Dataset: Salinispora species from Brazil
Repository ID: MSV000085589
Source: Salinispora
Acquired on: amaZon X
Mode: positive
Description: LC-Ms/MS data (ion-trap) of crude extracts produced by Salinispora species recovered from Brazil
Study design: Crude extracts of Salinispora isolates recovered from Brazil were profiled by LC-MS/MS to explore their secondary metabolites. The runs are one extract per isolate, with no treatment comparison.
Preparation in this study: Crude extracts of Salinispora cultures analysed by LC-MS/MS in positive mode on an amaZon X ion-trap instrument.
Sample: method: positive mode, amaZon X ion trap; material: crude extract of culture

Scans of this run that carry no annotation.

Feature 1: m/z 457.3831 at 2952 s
{"peaks": [[209.9597, 59], [232.2107, 96], [261.0930, 458], [261.9917, 60], [274.1493, 53], [288.0234, 73], [294.1479, 56], [313.1044, 999], [316.1640, 110], [353.9293, 54], [369.2293, 378], [372.2107, 69], [376.1509, 58], [396.2512, 60], [401.1171, 103], [411.3985, 58], [414.2109, 88], [420.1798, 77]]}

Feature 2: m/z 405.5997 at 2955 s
{"peaks": [[231.1794, 189], [293.1115, 606], [294.0561, 190], [295.1476, 45], [305.3353, 64], [321.0622, 129], [335.2012, 999], [360.3485, 460], [387.3659, 187]]}

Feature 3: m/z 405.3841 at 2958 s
{"peaks": [[235.0209, 40], [271.2413, 88], [277.1778, 63], [293.1164, 999], [294.3360, 222], [295.0546, 410], [317.0854, 155], [321.1947, 501], [322.3043, 166], [330.0543, 212], [335.1960, 818], [360.3895, 80], [361.2411, 94], [369.1471, 50]]}

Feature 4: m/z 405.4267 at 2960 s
{"peaks": [[277.2488, 140], [293.1145, 999], [296.0545, 137], [303.2410, 31], [319.1489, 110], [321.1829, 593], [324.1467, 81], [335.2726, 994], [336.0929, 123], [338.2720, 63], [344.9917, 47], [345.2442, 196], [348.3358, 71], [360.3269, 368], [387.0881, 66]]}

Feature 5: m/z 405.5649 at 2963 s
{"peaks": [[275.9912, 40], [286.1484, 89], [293.1859, 552], [321.1128, 291], [322.1797, 73], [335.1603, 999], [336.2892, 43], [345.2733, 205], [359.2108, 78], [360.0592, 104], [360.3702, 499], [367.2683, 155], [387.1161, 55], [387.3387, 199]]}

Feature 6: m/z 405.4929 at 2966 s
{"peaks": [[231.1475, 33], [235.0233, 133], [239.1797, 186], [291.0842, 35], [293.1426, 630], [294.0857, 38], [295.0827, 35], [304.2421, 201], [315.0854, 207], [321.1678, 294], [322.1791, 58], [332.1035, 216], [332.2667, 42], [335.2044, 999], [336.2623, 231], [360.2833, 255], [367.2982, 168], [388.2728, 127]]}

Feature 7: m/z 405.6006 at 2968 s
{"peaks": [[209.1160, 30], [269.2411, 44], [293.1272, 876], [295.1795, 123], [314.9289, 35], [321.2806, 151], [335.1595, 999], [336.2153, 54], [359.1856, 303], [360.3389, 119], [367.2602, 71], [368.3043, 143], [387.2728, 83]]}

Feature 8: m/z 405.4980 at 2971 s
{"peaks": [[251.1168, 39], [279.0851, 67], [293.2477, 340], [294.1487, 108], [303.2100, 31], [310.1796, 243], [321.1552, 291], [331.3042, 99], [335.1623, 999], [336.1489, 61], [345.2107, 354], [359.3053, 92], [360.3062, 280]]}

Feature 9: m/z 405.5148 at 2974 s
{"peaks": [[250.9594, 39], [293.1820, 999], [294.1810, 101], [303.0548, 94], [304.2109, 51], [306.0854, 57], [311.2734, 124], [321.1159, 143], [335.2197, 642], [345.2733, 63], [359.2420, 88], [360.2175, 84], [374.1796, 70]]}

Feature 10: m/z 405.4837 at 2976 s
{"peaks": [[235.9920, 202], [261.9744, 296], [264.1793, 144], [277.1987, 221], [287.1796, 207], [293.1117, 973], [293.2780, 104], [293.6797, 117], [294.2106, 187], [318.3673, 135], [320.1797, 60], [321.1531, 171], [321.3166, 102], [335.2432, 999], [336.2261, 346], [360.2466, 103], [363.3031, 81], [388.1795, 79]]}

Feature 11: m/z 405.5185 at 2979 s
{"peaks": [[249.2731, 115], [252.0849, 92], [273.9609, 135], [285.2735, 228], [293.1019, 999], [294.1247, 121], [314.1792, 96], [321.0061, 241], [321.2147, 72], [322.0853, 65], [335.1666, 464], [336.2052, 332], [359.0089, 94], [360.2683, 320], [367.2106, 112], [369.3984, 94], [387.3310, 260]]}

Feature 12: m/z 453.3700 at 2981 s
{"peaks": [[222.2107, 47], [239.1316, 224], [255.9655, 139], [257.0707, 75], [258.0114, 76], [258.9922, 62], [267.3047, 61], [297.1166, 36], [313.1664, 999], [314.1769, 245], [317.2183, 95], [385.1790, 62], [407.2912, 53], [435.2609, 193], [436.1507, 51]]}

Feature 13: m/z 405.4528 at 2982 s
{"peaks": [[224.9919, 74], [274.9920, 56], [293.1628, 719], [321.1913, 451], [322.2107, 95], [335.1972, 999], [360.3220, 141], [364.0234, 80], [386.2120, 33], [387.2730, 84]]}

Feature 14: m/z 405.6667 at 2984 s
{"peaks": [[222.9921, 219], [266.1475, 52], [274.9318, 77], [276.0826, 32], [277.1845, 203], [293.2032, 999], [294.1631, 360], [295.1026, 291], [321.2371, 829], [322.0545, 111], [335.2267, 930], [336.3035, 41], [359.1796, 214], [361.0853, 109], [362.0850, 85], [363.3955, 51], [387.3054, 47]]}

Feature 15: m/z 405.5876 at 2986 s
{"peaks": [[222.9906, 71], [225.9291, 86], [279.3353, 41], [293.1523, 557], [294.0954, 111], [321.0994, 66], [321.3500, 38], [330.2109, 30], [331.2102, 37], [335.2505, 999], [336.1578, 384], [359.1473, 43], [360.3037, 202], [363.2571, 347], [387.2404, 212]]}

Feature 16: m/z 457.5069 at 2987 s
{"peaks": [[229.0543, 40], [261.0649, 498], [261.2539, 41], [275.1606, 78], [293.0856, 55], [313.1248, 999], [314.0793, 115], [343.2873, 52], [353.1619, 36], [369.2145, 358], [370.2048, 78], [396.3357, 56], [397.1561, 55], [411.3047, 95], [420.1381, 40], [420.4348, 34], [424.2461, 40], [455.3909, 36]]}

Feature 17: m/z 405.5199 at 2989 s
{"peaks": [[232.0856, 157], [277.2427, 141], [288.2722, 60], [293.1513, 999], [293.3206, 299], [294.2302, 401], [308.1798, 102], [321.2064, 133], [322.3047, 129], [335.2368, 868], [336.3652, 193], [347.2115, 163], [348.1165, 118], [359.2259, 96], [369.1479, 83], [377.0856, 93], [387.2953, 432], [390.3048, 115]]}

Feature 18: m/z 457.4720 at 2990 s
{"peaks": [[203.0231, 88], [261.1234, 672], [313.1375, 999], [314.1930, 45], [330.2403, 63], [352.0547, 44], [366.4039, 40], [369.2170, 382], [371.1795, 45], [400.2147, 58], [402.3365, 42], [410.1483, 36], [411.3002, 57], [413.2875, 89], [421.3356, 50], [439.2736, 51], [443.3358, 40], [453.2811, 42]]}

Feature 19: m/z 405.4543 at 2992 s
{"peaks": [[207.1301, 313], [248.2104, 256], [277.0531, 104], [293.1622, 956], [295.1797, 252], [322.2437, 293], [327.1773, 53], [335.2488, 953], [336.1546, 866], [359.1797, 387], [360.3056, 999], [363.3673, 78], [367.2104, 100], [369.1479, 311], [378.3047, 275], [388.2060, 580]]}

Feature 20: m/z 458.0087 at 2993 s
{"peaks": [[239.1172, 37], [256.2110, 64], [261.0944, 636], [276.0857, 67], [291.0998, 75], [313.1577, 999], [314.2231, 65], [315.2107, 67], [333.2051, 70], [343.2330, 62], [369.2352, 504], [375.2736, 55], [397.1510, 43], [403.1796, 42], [411.2272, 82], [412.2422, 51], [413.1772, 53], [441.2741, 164]]}

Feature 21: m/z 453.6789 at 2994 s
{"peaks": [[313.1680, 999], [314.1311, 108], [317.2806, 110], [420.2618, 39], [435.2977, 58]]}

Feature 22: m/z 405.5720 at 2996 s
{"peaks": [[254.0540, 123], [277.0858, 111], [278.0851, 144], [283.2736, 155], [293.1277, 999], [294.1702, 142], [304.1480, 175], [319.3044, 41], [321.2484, 102], [331.0856, 150], [335.1342, 641], [336.1108, 257], [336.2794, 49], [361.1789, 49], [377.3954, 50], [387.0856, 99]]}

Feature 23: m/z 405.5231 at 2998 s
{"peaks": [[261.1796, 123], [277.1794, 67], [293.1404, 999], [294.9926, 49], [303.2736, 147], [321.2017, 386], [335.1894, 443], [336.3091, 64], [359.0540, 82], [360.1899, 100], [373.4606, 57], [374.1793, 31], [387.1653, 103], [388.2107, 49]]}

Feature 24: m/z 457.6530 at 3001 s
{"peaks": [[261.1091, 952], [262.9422, 78], [313.1689, 999], [314.0667, 63], [315.0713, 49], [343.1731, 67], [361.3364, 33], [369.1999, 448], [369.3472, 36], [398.2107, 55], [399.3044, 82], [400.3061, 35], [401.2422, 78], [410.3360, 63], [411.2606, 81], [419.3248, 44], [438.3673, 57], [455.2110, 59]]}

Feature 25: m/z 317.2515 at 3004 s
{"peaks": [[227.9907, 405], [253.0853, 999]]}

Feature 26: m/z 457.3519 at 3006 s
{"peaks": [[219.1482, 112], [228.2420, 111], [261.1147, 673], [262.0358, 85], [295.1798, 51], [303.1805, 183], [304.1486, 67], [306.0856, 79], [313.1233, 999], [314.1801, 125], [356.2340, 69], [361.1172, 94], [369.1391, 132], [390.1481, 104], [411.3016, 134], [413.3669, 79], [438.2370, 141], [439.1802, 100]]}

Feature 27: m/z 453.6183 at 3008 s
{"peaks": [[229.1478, 53], [239.0892, 48], [303.1795, 96], [309.2320, 131], [313.1255, 999], [314.1483, 58], [317.1486, 59], [341.2109, 50], [365.1243, 90], [375.0540, 38], [385.0240, 38], [397.1797, 117], [407.1794, 38], [410.1731, 41], [421.3356, 67], [437.1974, 95]]}

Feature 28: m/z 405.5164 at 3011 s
{"peaks": [[223.0231, 63], [235.0859, 100], [245.0534, 42], [277.1167, 172], [282.9920, 91], [289.3356, 108], [293.1266, 783], [317.1784, 68], [321.1986, 104], [335.1061, 999], [335.2700, 184], [336.2341, 492], [343.3659, 67], [359.1209, 73], [360.2333, 805], [363.3032, 44], [375.2731, 80], [377.3047, 92]]}

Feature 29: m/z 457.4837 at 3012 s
{"peaks": [[228.0858, 32], [261.0674, 294], [262.0538, 56], [263.1482, 31], [279.1172, 41], [301.1232, 45], [313.1110, 999], [314.1525, 91], [317.1794, 48], [318.2420, 43], [369.1853, 424], [369.3729, 50], [370.2515, 52], [411.3411, 44], [412.1664, 57], [429.4330, 35], [439.2971, 39], [440.2874, 33]]}

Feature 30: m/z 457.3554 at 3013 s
{"peaks": [[231.1171, 83], [261.0330, 447], [262.0689, 100], [301.1796, 115], [313.1534, 999], [314.1546, 135], [323.1491, 30], [343.0853, 57], [359.1796, 40], [369.1993, 296], [382.2419, 47], [397.0931, 36], [410.3351, 75], [411.1811, 31], [419.2655, 109], [438.4056, 49]]}

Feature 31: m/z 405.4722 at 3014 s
{"peaks": [[214.0551, 242], [277.1171, 127], [279.1173, 82], [293.1213, 621], [302.2421, 141], [317.2105, 244], [319.1169, 127], [321.1796, 92], [322.1185, 380], [329.3045, 124], [333.1801, 152], [335.1912, 999], [336.1773, 303], [359.1609, 83], [360.2625, 196], [362.3407, 189], [369.1490, 114], [387.3309, 234]]}

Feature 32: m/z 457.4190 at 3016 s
{"peaks": [[217.0545, 34], [261.1264, 392], [295.1793, 47], [313.1494, 999], [314.1151, 132], [332.3987, 70], [343.1811, 54], [344.3918, 67], [369.1733, 312], [397.2461, 63], [399.3013, 34], [411.2935, 93], [412.1417, 47], [419.1793, 62], [421.3930, 54], [429.3358, 36], [438.3050, 44], [441.3634, 66]]}

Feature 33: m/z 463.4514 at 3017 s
{"peaks": [[215.0715, 68], [225.0431, 65], [243.0795, 51], [337.1750, 999], [338.1761, 78], [351.1927, 385], [352.1810, 125], [377.1474, 67], [405.2464, 33], [445.3375, 34], [446.3246, 44]]}

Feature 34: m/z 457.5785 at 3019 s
{"peaks": [[232.1794, 41], [238.9610, 31], [261.0992, 613], [263.1479, 42], [313.1214, 999], [314.1411, 207], [321.2110, 60], [335.2559, 37], [369.2130, 354], [369.3716, 53], [383.3622, 32], [387.3068, 38], [397.3062, 46], [400.2559, 33], [411.1634, 36], [412.1652, 46], [413.2109, 71], [414.2734, 85]]}

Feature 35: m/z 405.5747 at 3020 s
{"peaks": [[221.9604, 53], [291.2414, 48], [293.1518, 561], [294.1220, 257], [305.2111, 53], [321.1967, 158], [335.1801, 999], [335.3159, 70], [336.1483, 45], [341.1481, 51], [345.2588, 46], [359.2226, 317], [360.0855, 138], [361.1792, 45], [362.3042, 41], [387.3660, 197], [388.1831, 222], [389.2730, 65]]}

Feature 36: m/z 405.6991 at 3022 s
{"peaks": [[237.0222, 45], [238.9293, 45], [254.1792, 149], [274.1791, 61], [277.1222, 86], [293.1779, 999], [295.1509, 92], [315.2093, 67], [321.2358, 128], [322.2394, 45], [335.2005, 340], [336.1164, 88], [345.1801, 166], [346.3349, 47], [359.1009, 212], [387.3047, 234], [388.2146, 78], [391.2093, 46]]}

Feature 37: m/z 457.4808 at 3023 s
{"peaks": [[261.1040, 670], [262.0924, 38], [275.1238, 59], [278.1889, 37], [285.3057, 55], [288.1108, 41], [303.1599, 37], [313.1298, 999], [314.1240, 93], [340.1795, 62], [343.1526, 118], [366.3674, 43], [369.1631, 331], [370.2496, 63], [399.3676, 37], [411.2075, 152], [438.3983, 57], [441.3057, 77]]}

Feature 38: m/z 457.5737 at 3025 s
{"peaks": [[255.0855, 37], [261.1066, 701], [262.1125, 87], [313.1361, 999], [314.2289, 98], [315.0859, 56], [343.1793, 38], [345.2726, 37], [369.2213, 411], [370.1979, 145], [373.1481, 38], [395.0544, 55], [408.2735, 47], [411.3039, 100], [413.2119, 51], [415.2054, 76], [429.4154, 104], [441.3113, 43]]}

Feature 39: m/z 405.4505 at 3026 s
{"peaks": [[207.9603, 44], [274.0238, 41], [287.0853, 65], [293.1576, 999], [294.0903, 60], [305.1172, 42], [306.2124, 73], [309.2111, 56], [321.2177, 132], [334.8983, 84], [335.1848, 614], [336.1742, 287], [337.1481, 51], [360.2751, 115], [362.2104, 71], [369.1945, 77], [378.1481, 43], [387.2736, 52]]}

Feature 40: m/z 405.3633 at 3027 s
{"peaks": [[211.1169, 121], [221.0540, 113], [223.0214, 44], [235.1173, 102], [236.0229, 120], [243.2110, 111], [293.1690, 999], [302.1158, 62], [316.9604, 76], [320.9611, 91], [322.1665, 340], [330.2108, 76], [335.2245, 938], [338.1174, 67], [347.1798, 62], [360.4171, 460], [386.3043, 131], [388.1798, 103]]}

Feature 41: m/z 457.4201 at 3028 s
{"peaks": [[261.0939, 659], [262.0965, 66], [313.1196, 999], [314.1045, 132], [330.2108, 99], [343.1985, 113], [344.0235, 42], [362.9620, 49], [369.1966, 320], [372.0294, 47], [397.3800, 41], [411.3155, 136], [419.2421, 94], [422.4095, 54], [429.2870, 42], [440.3984, 58], [441.1881, 78], [454.3984, 44]]}

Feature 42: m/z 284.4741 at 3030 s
{"peaks": [[227.9917, 999], [229.1479, 592], [240.1470, 596], [247.2106, 824], [256.2733, 880]]}

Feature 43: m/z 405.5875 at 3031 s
{"peaks": [[216.0549, 107], [223.0536, 40], [293.0969, 999], [293.3305, 131], [293.9945, 63], [295.1478, 63], [296.1793, 43], [319.1481, 52], [320.9297, 33], [321.2304, 245], [335.1644, 620], [336.3969, 96], [344.2100, 37], [348.1477, 43], [359.0881, 149], [360.3360, 75], [361.3979, 33], [378.1173, 89]]}

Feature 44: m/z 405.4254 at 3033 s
{"peaks": [[207.1486, 62], [218.0853, 66], [264.0859, 118], [268.1785, 59], [291.1160, 71], [293.0689, 999], [294.1501, 184], [322.1479, 84], [335.2112, 967], [336.1485, 175], [363.2104, 46], [387.2459, 280]]}

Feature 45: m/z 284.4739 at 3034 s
{"peaks": [[211.9586, 112], [214.2099, 265], [242.1791, 999], [265.2109, 407]]}

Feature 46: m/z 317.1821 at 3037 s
{"peaks": [[203.9920, 99], [219.0542, 241], [244.9885, 85], [256.1797, 999], [273.1174, 89], [299.1479, 226], [306.1484, 306]]}

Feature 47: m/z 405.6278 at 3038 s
{"peaks": [[251.0845, 42], [265.0566, 55], [268.8665, 95], [291.1473, 31], [293.1735, 999], [294.1483, 53], [321.1040, 40], [335.1498, 327], [336.2457, 168], [359.1065, 142], [360.4052, 125], [387.2418, 98], [388.1790, 74], [390.1165, 67], [390.3442, 60]]}

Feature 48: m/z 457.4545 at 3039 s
{"peaks": [[261.0806, 570], [262.0557, 124], [275.0827, 64], [288.0553, 38], [291.0854, 58], [313.1446, 999], [314.1313, 85], [326.1794, 37], [327.2635, 88], [329.1836, 45], [332.2733, 40], [343.1993, 112], [354.2642, 41], [369.2082, 587], [397.3392, 67], [399.1486, 52], [413.0919, 52], [438.3873, 41]]}

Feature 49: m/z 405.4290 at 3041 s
{"peaks": [[251.0849, 41], [258.2425, 44], [276.1795, 83], [288.1780, 31], [293.1340, 999], [321.1425, 179], [321.2796, 47], [322.0859, 40], [335.2047, 881], [348.2107, 42], [359.1457, 70], [360.4213, 60], [387.2244, 156], [390.2730, 61]]}

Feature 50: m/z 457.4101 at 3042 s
{"peaks": [[261.0753, 594], [264.2419, 89], [275.0857, 113], [313.1368, 999], [314.1833, 179], [356.1180, 73], [369.2181, 469], [370.0612, 59], [371.2143, 56], [397.2598, 71], [399.2426, 107], [411.3204, 164], [413.1559, 101], [421.2344, 65], [438.3537, 116], [439.3323, 101], [452.7109, 71], [455.3360, 72]]}

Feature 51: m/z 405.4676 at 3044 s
{"peaks": [[236.8043, 141], [277.1795, 284], [292.2112, 128], [293.1276, 999], [295.1788, 36], [315.2101, 55], [321.1664, 150], [321.3205, 65], [335.1907, 664], [336.2739, 59], [337.1797, 56], [358.9924, 62], [359.2767, 102], [360.2347, 141], [364.2116, 145], [377.1830, 192], [388.1172, 145]]}

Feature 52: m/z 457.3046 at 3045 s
{"peaks": [[215.1365, 75], [216.1318, 72], [253.0858, 35], [259.0593, 32], [261.0844, 710], [299.9633, 51], [308.1493, 31], [313.1736, 999], [314.1962, 39], [317.1169, 31], [343.2109, 35], [369.2180, 441], [370.1812, 40], [398.2439, 35], [411.2536, 241], [412.3712, 77], [438.2648, 139], [439.1881, 31]]}

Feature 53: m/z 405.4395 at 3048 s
{"peaks": [[222.9612, 190], [243.0858, 84], [251.0854, 84], [278.1171, 50], [291.1798, 73], [293.1448, 425], [321.2524, 367], [335.1968, 999], [336.2524, 94], [337.0545, 78], [345.3367, 148], [359.1459, 124], [360.2947, 243], [361.2115, 103], [369.1794, 59], [373.3362, 104], [386.3672, 55], [387.2576, 161]]}

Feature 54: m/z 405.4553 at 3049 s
{"peaks": [[236.1168, 80], [263.1797, 135], [273.2109, 74], [289.0227, 88], [293.1942, 999], [294.1479, 99], [295.1792, 151], [296.1476, 79], [314.3049, 156], [321.1942, 199], [329.1991, 180], [332.1481, 105], [333.2105, 174], [335.2423, 798], [336.1028, 240], [359.3671, 106], [360.2830, 139], [376.9603, 99]]}

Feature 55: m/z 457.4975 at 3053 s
{"peaks": [[261.0907, 542], [286.1169, 55], [313.1265, 999], [314.1149, 77], [353.1791, 33], [354.2418, 37], [369.2053, 400], [369.3785, 84], [370.1887, 167], [375.2108, 46], [385.2104, 33], [400.1715, 56], [402.3045, 38], [411.2290, 56], [420.3357, 41], [439.2870, 72], [441.3886, 127], [443.2108, 50]]}

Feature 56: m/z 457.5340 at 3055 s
{"peaks": [[219.0548, 47], [261.0687, 634], [262.0124, 55], [275.0543, 54], [313.1255, 999], [314.1064, 221], [315.1536, 101], [327.2250, 69], [369.2175, 237], [370.0754, 72], [411.4142, 111], [420.3056, 35], [441.0855, 47], [441.3159, 35]]}

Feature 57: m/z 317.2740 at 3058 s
{"peaks": [[257.0533, 999], [261.1795, 955]]}

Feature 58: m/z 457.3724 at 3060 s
{"peaks": [[261.0617, 299], [262.1168, 75], [275.1260, 59], [287.3358, 64], [313.1516, 999], [314.1555, 199], [327.2110, 39], [343.1895, 53], [369.2211, 430], [370.2149, 224], [386.1552, 59], [396.3093, 84], [399.2907, 93], [411.2694, 116], [421.3050, 56], [438.4513, 83], [439.3045, 80], [457.3670, 50]]}

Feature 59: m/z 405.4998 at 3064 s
{"peaks": [[216.9298, 108], [249.1479, 69], [279.0223, 104], [287.0234, 152], [293.1792, 999], [302.2725, 73], [303.1798, 179], [308.2421, 175], [321.2013, 562], [335.2869, 452], [345.0546, 228], [355.3019, 54], [359.1797, 90], [360.3309, 214], [369.1159, 47], [386.3348, 47]]}

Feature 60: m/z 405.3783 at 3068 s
{"peaks": [[216.8667, 235], [222.9595, 169], [280.1162, 203], [292.1593, 490], [293.1845, 999], [302.1725, 514], [303.1635, 188], [304.3045, 191], [316.1791, 227], [318.2107, 515], [321.3038, 223], [322.3043, 224], [331.0572, 175], [335.1967, 853], [344.1478, 233], [361.2731, 383], [386.3126, 220], [396.1174, 323]]}

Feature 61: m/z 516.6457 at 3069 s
{"peaks": [[349.1665, 36], [495.3271, 999], [495.8062, 606], [496.3173, 251], [496.8428, 60], [513.3039, 31]]}

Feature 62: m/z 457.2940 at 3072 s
{"peaks": [[200.0257, 58], [223.0856, 73], [261.0760, 293], [275.1080, 166], [298.0857, 56], [313.1283, 999], [314.1937, 173], [315.0231, 74], [340.1796, 136], [343.2385, 55], [369.2167, 571], [385.0859, 105], [389.1484, 71], [395.4114, 129], [397.3364, 120], [398.3313, 55], [411.2421, 147], [439.4294, 89]]}

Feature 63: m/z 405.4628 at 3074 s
{"peaks": [[226.1171, 49], [237.9920, 90], [263.9917, 82], [277.0752, 48], [279.1171, 79], [288.1165, 53], [293.1445, 483], [294.1481, 94], [321.1823, 206], [335.2064, 999], [335.3964, 75], [346.1486, 74], [348.3667, 48], [359.2418, 118], [361.3358, 146], [369.2733, 55], [387.4295, 63], [388.2414, 47]]}

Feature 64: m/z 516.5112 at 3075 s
{"peaks": [[349.2249, 90], [469.4121, 53], [479.3351, 53], [480.3759, 30], [495.3313, 999], [495.8094, 516], [496.3313, 314], [507.3729, 120], [507.8690, 80]]}

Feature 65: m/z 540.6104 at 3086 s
{"peaks": [[261.1486, 264], [294.3047, 491], [315.1158, 170], [326.0541, 248], [327.0425, 999], [327.1632, 136], [329.3048, 249], [331.1520, 445], [355.1489, 192], [364.2730, 350], [377.1487, 231], [399.3049, 251], [401.3674, 449], [441.3664, 336], [486.3985, 756], [505.2691, 606], [513.2614, 903], [523.3030, 167]]}

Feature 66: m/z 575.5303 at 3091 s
{"peaks": [[232.0688, 319], [276.1171, 322], [335.7125, 354], [393.1805, 911], [449.2871, 368], [450.2887, 271], [489.3146, 582], [497.3675, 275], [540.3853, 999], [540.8893, 498], [550.3123, 467], [550.8113, 836], [552.7507, 295], [564.3771, 792], [564.8972, 334], [565.9097, 364], [570.7297, 402], [573.3729, 830]]}

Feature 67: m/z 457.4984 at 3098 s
{"peaks": [[208.1135, 43], [220.9300, 34], [261.0117, 180], [275.0101, 67], [313.1470, 999], [314.1890, 77], [317.1246, 66], [343.1913, 40], [354.2110, 68], [369.2171, 328], [383.1801, 46], [411.2655, 38], [414.2417, 30], [438.3627, 84], [439.3048, 40]]}

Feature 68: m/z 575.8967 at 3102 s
{"peaks": [[232.0229, 150], [275.1166, 205], [311.1132, 186], [393.2087, 999], [446.3068, 274], [449.2122, 362], [450.3033, 258], [459.3187, 188], [474.3690, 156], [489.2805, 566], [507.3745, 540], [518.2831, 127], [529.3453, 210], [539.4391, 229], [540.3339, 475], [540.8840, 385], [541.3407, 200], [573.3687, 266]]}

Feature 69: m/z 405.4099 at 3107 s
{"peaks": [[207.9606, 148], [235.1170, 440], [257.0858, 268], [269.1796, 230], [277.2136, 358], [293.1346, 700], [294.0228, 136], [301.1796, 193], [321.1793, 290], [335.2386, 999], [336.1796, 350], [359.1610, 263], [360.0855, 151], [367.2113, 241], [375.3049, 257], [377.3046, 228], [387.2420, 142], [390.4299, 426]]}

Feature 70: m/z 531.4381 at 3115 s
{"peaks": [[283.1549, 74], [298.2308, 51], [318.2735, 107], [349.1266, 999], [364.1890, 71], [377.1803, 53], [401.2492, 108], [405.2512, 87], [473.3109, 95], [485.1537, 52], [485.4225, 75], [496.3320, 62], [501.2517, 56], [506.8046, 56], [507.3975, 66], [507.8166, 81], [521.4292, 122], [529.4200, 105]]}

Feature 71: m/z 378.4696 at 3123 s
{"peaks": [[227.9922, 999], [247.0211, 112], [279.0802, 67], [298.1827, 236], [309.8672, 622], [311.3044, 266], [318.1164, 202], [319.1150, 97], [331.1172, 398], [345.1750, 37]]}

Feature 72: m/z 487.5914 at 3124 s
{"peaks": [[277.0233, 85], [302.1171, 102], [305.1319, 999], [305.9850, 261], [361.0246, 81], [371.1796, 94], [382.2731, 117], [395.2425, 77], [411.3048, 123], [413.2876, 69], [419.1685, 74], [441.0256, 86], [441.4019, 73], [443.4044, 105], [446.2368, 122], [449.1800, 129], [452.8671, 96], [485.3203, 118]]}

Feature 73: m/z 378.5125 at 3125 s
{"peaks": [[212.9857, 61], [279.1476, 519], [279.3423, 716], [293.0831, 114], [303.1169, 867], [321.0863, 293], [331.1472, 72], [347.1176, 999]]}

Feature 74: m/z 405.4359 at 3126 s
{"peaks": [[268.9281, 41], [271.0543, 110], [275.0771, 44], [277.0489, 71], [279.1023, 49], [281.1474, 41], [289.9917, 74], [293.1351, 536], [295.2140, 64], [302.0849, 90], [318.0858, 36], [321.1602, 507], [322.2947, 119], [335.1875, 999], [344.0876, 47], [346.8992, 60], [359.1618, 464], [386.1882, 64]]}
